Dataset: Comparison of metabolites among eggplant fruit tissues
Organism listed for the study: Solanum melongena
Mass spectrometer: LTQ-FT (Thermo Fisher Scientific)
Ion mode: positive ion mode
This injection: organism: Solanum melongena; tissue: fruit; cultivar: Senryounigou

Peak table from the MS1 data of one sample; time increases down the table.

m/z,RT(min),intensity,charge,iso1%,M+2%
1120.754,35.79,1.9e3,-,-,-
1102.584,35.79,1.3e3,-,-,-
378.050,35.79,1.3e3,-,-,-
714.623,35.79,1.2e3,-,-,-
714.469,35.79,1.0e3,-,-,-
551.342,35.79,9.5e2,-,-,-
715.460,35.79,9.2e2,-,-,-
1124.595,35.79,8.9e2,-,-,-
357.277,35.79,8.8e2,-,-,-
707.487,35.79,7.3e2,-,-,-
1132.790,35.83,1.3e3,-,-,-
377.044,35.83,9.7e2,-,-,-
726.527,35.83,7.2e2,-,-,-
378.016,35.87,2.4e3,-,-,-
1119.778,35.87,1.6e3,-,-,-
1132.655,35.87,8.1e2,-,-,-
1133.835,35.87,7.9e2,-,-,-
540.967,35.87,7.5e2,-,-,-
266.228,35.87,6.1e2,-,-,-
679.360,35.91,3.0e3,-,-,-
609.268,35.91,2.1e3,-,-,-
1101.826,35.91,1.3e3,-,-,-
810.395,35.91,1.2e3,-,-,-
1124.558,35.91,9.7e2,-,-,-
1123.816,35.91,9.3e2,-,-,-
517.338,35.96,2.8e3,-,-,-
380.038,35.96,1.9e3,-,-,-
551.854,35.96,1.8e3,-,-,-
376.019,35.96,1.8e3,1,33,-
611.286,35.96,1.3e3,-,-,-
626.279,35.96,1.3e3,-,-,-
266.234,35.96,1.0e3,-,-,-
610.234,35.96,1.0e3,-,-,-
708.436,35.96,7.6e2,-,-,-
357.267,36.05,1.3e3,-,-,-
1121.735,36.05,1.2e3,-,-,-
810.502,36.05,7.4e2,-,-,-
716.594,36.05,6.0e2,-,-,-
304.638,36.09,1.5e3,-,-,-
607.266,36.09,1.0e3,-,-,-
1132.830,36.09,8.7e2,-,-,-
716.541,36.09,8.2e2,-,-,-
1124.815,36.09,6.4e2,-,-,-
714.441,36.09,5.9e2,-,-,-
702.507,36.18,1.9e3,-,-,-
1119.640,36.18,1.3e3,-,-,-
357.254,36.18,7.9e2,-,-,-
1133.793,36.18,6.7e2,-,-,-
1494.497,36.22,1.4e3,-,-,-
1133.708,36.22,1.0e3,-,-,-
714.653,36.22,8.9e2,-,-,-
626.279,36.26,1.3e3,-,-,-
540.625,36.26,7.3e2,-,-,-
376.053,36.30,8.1e2,-,-,-
811.463,36.30,6.9e2,-,-,-
709.467,36.35,1.1e3,-,-,-
1119.857,36.35,8.8e2,-,-,-
610.271,36.35,8.5e2,-,-,-
117.589,36.35,8.3e2,-,-,-
811.391,36.35,8.0e2,-,-,-
378.050,36.35,7.2e2,-,-,-
715.626,36.35,6.6e2,-,-,-
726.470,36.35,5.3e2,-,-,-
198.185,36.39,1.1e3,-,-,-
1132.707,36.39,1.1e3,-,-,-
707.415,36.39,9.9e2,-,-,-
811.443,36.39,8.1e2,2,87,-
308.001,36.44,1.3e3,-,-,-
551.341,36.44,6.8e2,-,-,-
470.358,36.48,1.5e3,-,-,-
526.314,36.48,1.2e3,-,-,-
236.186,36.48,6.4e2,-,-,-
304.634,36.52,1.8e3,-,-,-
707.476,36.52,1.5e3,-,-,-
391.288,36.52,1.1e3,-,-,-
405.197,36.52,1.0e3,-,-,-
1126.684,36.52,8.0e2,-,-,-
117.590,36.52,6.6e2,-,-,-
304.648,36.52,6.3e2,-,-,-
378.007,36.52,5.2e2,-,-,-
376.019,36.57,1.9e3,-,-,-
1124.765,36.57,6.5e2,-,-,-
378.016,36.61,2.2e3,-,-,-
188.018,36.61,9.7e2,-,-,-
1120.820,36.61,9.4e2,-,-,-
378.051,36.61,9.1e2,-,-,-
625.290,36.61,8.1e2,-,-,-
1133.832,36.61,6.9e2,-,-,-
679.351,36.61,6.3e2,-,-,-
551.854,36.65,2.1e3,2,43,-
697.363,36.65,1.4e3,-,-,-
1142.659,36.65,1.3e3,-,-,-
1121.731,36.65,1.2e3,-,-,-
1102.638,36.65,1.1e3,-,-,-
550.830,36.65,8.1e2,-,-,-
1123.707,36.70,2.8e3,1,94,-
1123.597,36.70,1.0e3,-,-,-
726.543,36.70,8.1e2,-,-,-
708.487,36.70,8.0e2,-,-,-
696.417,36.74,2.3e3,-,-,-
1139.699,36.74,1.4e3,-,-,-
610.298,36.74,1.3e3,-,-,-
707.501,36.74,1.1e3,-,-,-
811.444,36.74,7.8e2,-,-,-
811.004,36.74,6.9e2,-,-,-
379.031,36.78,6.9e2,-,-,-
738.452,36.78,6.5e2,-,-,-
728.523,36.83,1.7e3,-,-,-
249.206,36.83,1.4e3,-,-,-
810.481,36.83,1.0e3,-,-,-
679.302,36.83,8.1e2,-,-,-
696.359,36.87,2.4e3,-,-,-
377.041,36.87,2.2e3,-,-,-
680.336,36.87,2.1e3,-,-,-
810.349,36.87,1.3e3,-,-,-
608.775,36.87,1.3e3,-,-,-
357.269,36.87,1.1e3,-,-,-
707.398,36.87,1.1e3,-,-,-
188.017,36.87,1.0e3,-,-,-
1120.787,36.87,7.0e2,-,-,-
1101.616,36.92,1.9e3,-,-,-
380.023,36.92,1.5e3,-,-,-
1120.695,36.92,1.1e3,-,-,-
716.526,36.92,9.1e2,-,-,-
1123.733,36.96,1.5e3,1,70,-
707.432,36.96,1.3e3,-,-,-
709.499,36.96,1.3e3,-,-,-
726.472,36.96,1.2e3,-,-,-
714.456,36.96,1.1e3,-,-,-
378.059,36.96,8.5e2,-,-,-
711.515,36.96,7.0e2,-,-,-
391.294,36.96,6.3e2,-,-,-
1123.509,37.01,1.2e3,-,-,-
716.512,37.01,1.2e3,-,-,-
726.526,37.01,7.7e2,-,-,-
738.564,37.01,6.5e2,-,-,-
1123.809,37.01,6.5e2,-,-,-
1141.612,37.01,5.7e2,-,-,-
1124.777,37.01,5.6e2,-,-,-
724.457,37.05,1.1e3,-,-,-
357.273,37.05,7.5e2,-,-,-
715.608,37.05,7.0e2,-,-,-
738.473,37.10,1.4e3,-,-,-
1132.704,37.10,1.4e3,-,-,-
686.484,37.10,1.3e3,-,-,-
738.488,37.10,1.1e3,-,-,-
1125.715,37.14,1.1e3,-,-,-
711.496,37.17,2.6e3,1,35,-
1227.800,37.21,2.0e3,-,-,-
518.256,37.21,1.9e3,-,-,-
1123.761,37.21,1.3e3,-,-,-
715.540,37.21,1.2e3,-,-,-
707.477,37.21,1.2e3,-,-,-
1132.659,37.21,1.2e3,-,-,-
1133.790,37.21,1.1e3,-,-,-
1124.513,37.21,9.4e2,-,-,-
518.272,37.24,2.8e3,-,-,-
259.165,37.24,2.2e3,-,-,-
172.775,37.24,2.0e3,-,-,-
518.240,37.24,1.7e3,-,-,-
172.771,37.24,1.6e3,-,-,-
259.172,37.24,1.6e3,-,-,-
810.895,37.24,1.3e3,-,-,-
518.407,37.24,1.3e3,-,-,-
1140.744,37.24,1.3e3,-,-,-
259.167,37.28,3.3e3,-,-,-
259.659,37.28,3.2e3,-,-,-
1035.570,37.28,2.5e3,-,-,-
1126.595,37.28,2.4e3,1,69,-
259.149,37.28,2.1e3,-,-,-
172.771,37.28,1.5e3,-,-,-
172.777,37.28,1.4e3,-,-,-
1102.583,37.28,1.1e3,-,-,-
1119.629,37.28,9.8e2,-,-,-
259.169,37.31,3.1e3,-,-,-
259.151,37.31,2.6e3,-,-,-
1119.779,37.31,2.3e3,-,-,-
172.772,37.31,2.1e3,-,-,-
518.379,37.31,1.7e3,-,-,-
259.147,37.31,1.7e3,-,-,-
1139.570,37.31,1.6e3,-,-,-
518.398,37.31,1.4e3,-,-,-
172.774,37.31,8.9e2,-,-,-
1140.615,37.38,1.5e3,-,-,-
391.286,37.38,1.3e3,-,-,-
1124.712,37.38,1.2e3,-,-,-
708.435,37.38,9.8e2,-,-,-
1101.617,37.42,1.9e3,-,-,-
376.019,37.42,1.9e3,-,-,-
518.439,37.42,8.7e2,-,-,-
811.378,37.42,7.9e2,-,-,-
995.610,37.45,2.6e3,-,-,-
376.032,37.45,1.5e3,-,-,-
738.528,37.45,1.1e3,-,-,-
379.030,37.45,9.4e2,-,-,-
724.453,37.45,8.1e2,-,-,-
609.267,37.49,1.9e3,-,-,-
1123.594,37.49,1.2e3,-,-,-
304.640,37.52,1.6e3,-,-,-
332.272,37.52,7.7e2,-,-,-
159.430,37.56,1.8e3,-,-,-
610.309,37.56,1.8e3,-,-,-
1102.621,37.56,1.4e3,-,-,-
478.354,37.56,1.3e3,-,-,-
239.649,37.56,1.2e3,-,-,-
377.032,37.56,8.5e2,-,-,-
810.854,37.56,7.8e2,-,-,-
239.151,37.59,2.8e3,-,-,-
1118.775,37.59,2.6e3,-,-,-
377.042,37.59,2.6e3,-,-,-
239.141,37.59,2.3e3,-,-,-
1086.566,37.59,1.9e3,-,-,-
239.155,37.59,1.8e3,-,-,-
1118.555,37.59,1.6e3,-,-,-
239.133,37.59,1.5e3,-,-,-
478.210,37.59,1.5e3,-,-,-
159.432,37.59,1.5e3,-,-,-
716.512,37.59,1.1e3,-,-,-
159.428,37.62,3.0e3,-,-,-
159.428,37.62,2.7e3,-,-,-
159.431,37.62,2.7e3,-,-,-
1132.675,37.62,2.6e3,-,-,-
1215.791,37.62,2.6e3,-,-,-
477.775,37.62,2.3e3,-,-,-
159.426,37.62,1.5e3,-,-,-
626.279,37.62,1.4e3,-,-,-
1191.793,37.62,1.4e3,-,-,-
1184.849,37.62,1.3e3,-,-,-
609.243,37.62,1.2e3,-,-,-
1101.823,37.62,1.0e3,-,-,-
239.139,37.65,3.3e3,-,-,-
1119.812,37.65,2.4e3,-,-,-
1139.700,37.65,1.8e3,1,85,-
239.131,37.65,1.5e3,-,-,-
159.425,37.65,1.4e3,-,-,-
810.961,37.65,1.2e3,-,-,-
559.353,37.65,1.1e3,-,-,-
1142.661,37.69,1.4e3,-,-,-
478.360,37.69,1.1e3,-,-,-
380.023,37.69,1.1e3,-,-,-
1123.755,37.69,9.6e2,-,-,-
266.232,37.72,1.4e3,-,-,-
714.586,37.72,1.2e3,-,-,-
714.571,37.76,1.6e3,-,-,-
714.483,37.80,1.8e3,-,-,-
810.327,37.80,1.2e3,-,-,-
378.050,37.80,7.7e2,-,-,-
378.016,37.84,2.1e3,-,-,-
714.532,37.84,1.5e3,-,-,-
304.640,37.84,1.3e3,-,-,-
1132.789,37.84,1.2e3,-,-,-
1133.711,37.84,1.0e3,-,-,-
728.510,37.84,9.6e2,-,-,-
376.048,37.84,8.9e2,-,-,-
304.643,37.84,6.8e2,-,-,-
738.484,37.88,1.3e3,-,-,-
679.333,37.88,1.1e3,-,-,-
1123.511,37.88,9.2e2,-,-,-
710.504,37.88,8.2e2,-,-,-
715.575,37.88,8.2e2,-,-,-
376.032,37.93,2.1e3,-,-,-
1124.709,37.93,1.8e3,-,-,-
522.246,37.93,1.7e3,-,-,-
1118.601,37.93,1.1e3,-,-,-
380.042,37.93,1.1e3,-,-,-
724.516,37.93,9.1e2,-,-,-
378.039,37.97,2.8e3,-,-,-
711.496,38.05,2.9e3,-,-,-
1224.783,38.05,2.3e3,1,79,-
518.298,38.10,2.9e3,1,38,-
519.337,38.10,2.6e3,-,-,-
595.472,38.10,1.3e3,-,-,-
518.292,38.10,1.3e3,-,-,-
518.279,38.10,7.8e2,-,-,-
259.164,38.10,7.8e2,-,-,-
259.160,38.14,3.1e3,-,-,-
259.158,38.14,2.6e3,-,-,-
1132.708,38.14,1.4e3,-,-,-
259.167,38.14,1.0e3,-,-,-
198.185,38.14,9.6e2,-,-,-
711.518,38.14,5.4e2,-,-,-
532.310,38.18,2.2e3,1,42,-
532.336,38.18,1.6e3,-,-,-
248.651,38.18,1.6e3,-,-,-
712.499,38.18,1.5e3,-,-,-
497.278,38.18,1.3e3,-,-,-
708.487,38.18,1.2e3,-,-,-
249.206,38.18,9.3e2,-,-,-
515.332,38.22,3.0e3,-,-,-
714.440,38.22,1.1e3,-,-,-
510.356,38.26,2.0e3,-,-,-
1119.642,38.26,1.3e3,-,-,-
1118.850,38.26,1.1e3,-,-,-
597.249,38.26,9.8e2,-,-,-
724.459,38.26,7.0e2,-,-,-
1147.759,38.29,1.4e3,-,-,-
714.474,38.29,9.9e2,-,-,-
739.456,38.29,7.4e2,-,-,-
597.320,38.33,2.3e3,1,41,-
1102.538,38.33,9.5e2,-,-,-
597.280,38.37,2.6e3,1,33,-
478.255,38.37,2.5e3,-,-,-
239.147,38.37,1.9e3,-,-,-
478.326,38.37,1.8e3,-,-,-
239.149,38.37,1.4e3,-,-,-
1132.789,38.37,1.4e3,-,-,-
478.248,38.37,1.4e3,-,-,-
1119.603,38.37,1.2e3,-,-,-
239.140,38.37,1.2e3,-,-,-
304.639,38.37,1.1e3,-,-,-
239.137,38.37,1.1e3,-,-,-
714.458,38.37,8.4e2,-,-,-
1133.831,38.37,8.2e2,-,-,-
1102.582,38.37,8.1e2,-,-,-
376.053,38.37,7.7e2,-,-,-
1119.863,38.37,7.1e2,-,-,-
376.019,38.41,1.4e3,-,-,-
626.280,38.41,1.4e3,-,-,-
239.151,38.41,1.2e3,-,-,-
1104.700,38.45,1.3e3,-,-,-
380.038,38.49,1.5e3,-,-,-
810.327,38.49,1.2e3,2,89,-
1124.598,38.49,9.8e2,-,-,-
739.486,38.49,9.0e2,-,-,-
1123.761,38.49,8.0e2,-,-,-
835.533,38.52,1.3e3,-,-,-
708.485,38.52,8.7e2,-,-,-
378.016,38.57,2.2e3,-,-,-
1120.662,38.57,6.7e2,-,-,-
469.354,38.61,2.9e3,-,-,-
376.019,38.61,1.6e3,-,-,-
1102.647,38.61,1.0e3,-,-,-
610.259,38.61,9.9e2,-,-,-
1133.790,38.61,8.3e2,-,-,-
726.472,38.61,7.5e2,-,-,-
725.478,38.61,7.2e2,-,-,-
249.206,38.66,1.7e3,-,-,-
1133.708,38.66,1.3e3,-,-,-
595.473,38.70,1.8e3,-,-,-
583.325,38.70,1.7e3,-,-,-
709.465,38.70,1.4e3,-,-,-
515.304,38.70,8.1e2,-,-,-
376.048,38.75,1.6e3,-,-,-
304.640,38.75,1.2e3,-,-,-
716.512,38.75,1.1e3,-,-,-
710.450,38.75,7.7e2,-,-,-
236.179,38.75,5.2e2,-,-,-
681.406,38.79,3.1e3,-,-,-
601.335,38.79,3.0e3,1,35,-
739.550,38.79,1.3e3,-,-,-
1102.827,38.79,1.1e3,-,-,-
607.265,38.79,1.0e3,-,-,-
304.634,38.84,1.3e3,-,-,-
1101.534,38.84,1.3e3,-,-,-
610.308,38.84,1.0e3,-,-,-
810.851,38.84,8.1e2,-,-,-
1133.831,38.84,7.6e2,-,-,-
391.274,38.84,6.4e2,-,-,-
376.019,38.88,2.0e3,-,-,-
1118.552,38.88,8.5e2,-,-,-
449.240,38.93,1.2e3,-,-,-
609.243,38.93,1.0e3,-,-,-
714.441,38.93,9.3e2,-,-,-
811.375,38.93,8.8e2,-,-,-
466.293,38.97,2.6e3,-,-,-
449.252,38.97,1.3e3,-,-,-
810.350,38.97,9.8e2,-,-,-
1132.662,38.97,9.6e2,-,-,-
293.206,39.02,1.2e3,-,-,-
1140.572,39.02,1.0e3,-,-,-
449.278,39.02,9.8e2,-,-,-
611.289,39.02,9.4e2,-,-,-
449.257,39.02,8.4e2,-,-,-
610.298,39.02,6.8e2,-,-,-
715.480,39.02,6.7e2,-,-,-
625.249,39.02,6.5e2,-,-,-
1123.708,39.06,3.1e3,-,-,-
236.184,39.06,2.5e3,-,-,-
810.440,39.06,1.8e3,-,-,-
467.296,39.06,1.5e3,-,-,-
726.495,39.06,1.2e3,-,-,-
1057.542,39.06,1.0e3,-,-,-
1124.513,39.06,1.0e3,-,-,-
1123.773,39.06,9.4e2,-,-,-
811.464,39.06,6.6e2,-,-,-
266.234,39.06,5.4e2,-,-,-
740.514,39.10,3.0e3,-,-,-
728.511,39.10,1.5e3,-,-,-
1133.793,39.10,1.1e3,-,-,-
117.589,39.10,1.0e3,-,-,-
724.530,39.10,9.4e2,-,-,-
449.246,39.10,9.1e2,-,-,-
1120.778,39.10,8.8e2,-,-,-
685.449,39.10,7.2e2,-,-,-
378.057,39.10,6.2e2,-,-,-
378.016,39.15,2.2e3,-,-,-
1123.555,39.15,1.2e3,1,73,-
380.023,39.15,1.2e3,-,-,-
513.319,39.15,1.1e3,-,-,-
610.269,39.15,8.6e2,-,-,-
